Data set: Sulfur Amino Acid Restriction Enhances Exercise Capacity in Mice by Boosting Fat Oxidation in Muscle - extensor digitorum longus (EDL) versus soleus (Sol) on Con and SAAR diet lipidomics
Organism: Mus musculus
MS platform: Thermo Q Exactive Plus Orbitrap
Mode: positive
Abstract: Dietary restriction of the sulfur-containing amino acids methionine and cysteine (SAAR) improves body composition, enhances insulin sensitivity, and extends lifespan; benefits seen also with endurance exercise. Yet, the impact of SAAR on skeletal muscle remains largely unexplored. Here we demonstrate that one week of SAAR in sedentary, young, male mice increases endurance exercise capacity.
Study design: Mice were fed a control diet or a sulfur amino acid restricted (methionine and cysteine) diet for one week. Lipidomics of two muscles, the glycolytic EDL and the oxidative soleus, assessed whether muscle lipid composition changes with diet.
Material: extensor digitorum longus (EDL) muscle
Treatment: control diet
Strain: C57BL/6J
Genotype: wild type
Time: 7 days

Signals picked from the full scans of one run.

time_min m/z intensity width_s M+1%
10.06 384.325 1.4e6 11 31
10.06 854.553 7.8e5 31 47
10.06 804.746 5.5e5 17 -
10.06 702.215 4.9e5 7 -
10.06 297.221 4.9e5 10 -
10.06 568.478 4.8e5 12 40
10.06 505.389 4.3e5 6 -
10.06 832.713 4.1e5 15 -
10.06 992.745 3.4e5 8 -
10.06 486.451 3.3e5 18 -
10.09 683.608 2.8e6 12 49
10.09 790.702 2.0e6 12 69
10.09 783.671 1.9e6 14 53
10.09 718.644 1.5e6 11 49
10.09 797.687 1.3e6 14 50
10.09 739.574 1.2e6 12 48
10.09 406.310 1.1e6 15 -
10.09 846.728 1.0e6 18 52
10.09 860.744 8.3e5 18 55
10.09 732.660 6.7e5 14 56
10.09 479.399 4.0e5 14 -
10.09 379.393 3.7e5 14 -
10.09 422.383 3.4e5 11 -
10.11 760.692 9.6e5 17 58
10.11 698.542 5.1e5 10 46
10.11 382.367 3.8e5 10 -
10.11 834.729 3.5e5 12 49
10.13 701.028 4.7e5 12 49
10.13 379.201 4.0e5 8 -
10.13 811.702 3.3e5 12 -
10.16 310.154 1.8e6 10 21
10.16 948.718 6.4e5 10 59
10.16 790.509 5.2e5 11 46
10.18 463.414 1.0e6 17 31
10.18 310.310 8.4e5 10 22
10.18 804.488 8.3e5 10 43
10.18 477.384 7.6e5 10 46
10.18 503.399 5.2e5 10 -
10.18 492.477 4.7e5 10 -
10.20 325.310 2.3e6 14 19
10.20 408.308 2.2e6 10 27
10.20 459.415 1.1e6 10 -
10.20 473.431 6.8e5 10 -
10.20 327.289 6.6e5 29 -
10.20 466.461 3.8e5 10 -
10.20 771.644 3.6e5 6 53
10.23 485.431 2.8e6 11 30
10.23 365.302 1.2e6 10 23
10.23 431.384 1.1e6 10 -
10.23 367.356 1.1e6 14 28
10.23 654.515 6.6e5 11 -
10.23 524.452 5.0e5 8 -
10.25 904.692 8.2e5 10 48
10.25 361.331 5.5e5 10 -
10.25 442.425 4.4e5 14 -
10.25 378.357 3.9e5 11 -
10.27 546.371 2.8e6 8 38
10.27 532.355 2.2e6 8 33
10.27 560.386 1.3e6 8 39
10.27 576.381 9.7e5 8 32
10.27 788.543 9.3e5 21 45
10.27 558.370 8.4e5 8 37
10.27 504.324 3.1e5 6 -
10.30 494.493 2.6e6 10 37
10.30 417.369 2.1e6 8 21
10.30 468.477 1.5e6 10 30
10.30 440.446 1.1e6 10 25
10.30 270.279 1.1e6 8 -
10.30 407.388 8.6e5 13 28
10.30 482.493 8.5e5 8 29
10.30 425.398 5.9e5 11 -
10.30 450.378 5.6e5 10 -
10.30 383.313 3.5e5 17 -
10.30 431.399 3.4e5 7 -
10.30 679.635 3.1e5 10 46
10.32 846.548 1.3e6 24 53
10.32 447.380 1.2e6 10 24
10.32 491.399 8.0e5 24 -
10.32 524.504 6.9e5 14 32
10.32 517.415 4.4e5 14 -
10.34 538.519 1.7e6 14 37
10.34 328.321 1.5e6 10 20
10.34 564.535 1.1e6 14 37
10.34 860.666 9.2e5 11 48
10.34 898.580 5.4e5 31 58
10.34 561.499 3.6e5 14 38
10.37 482.456 2.2e6 14 30
10.37 364.214 1.0e6 11 -
10.37 505.415 9.1e5 14 42
10.37 610.489 6.5e5 8 41
10.37 487.411 4.0e5 15 -
10.39 418.310 2.8e6 14 31
10.39 552.535 1.7e6 15 36
10.39 699.604 1.4e6 11 51
10.39 798.708 3.9e5 11 58
10.39 291.195 3.7e5 10 -
10.39 594.545 3.7e5 24 46
10.41 382.310 9.3e5 8 -
10.41 764.543 7.6e5 22 44
10.41 566.550 6.2e5 18 48
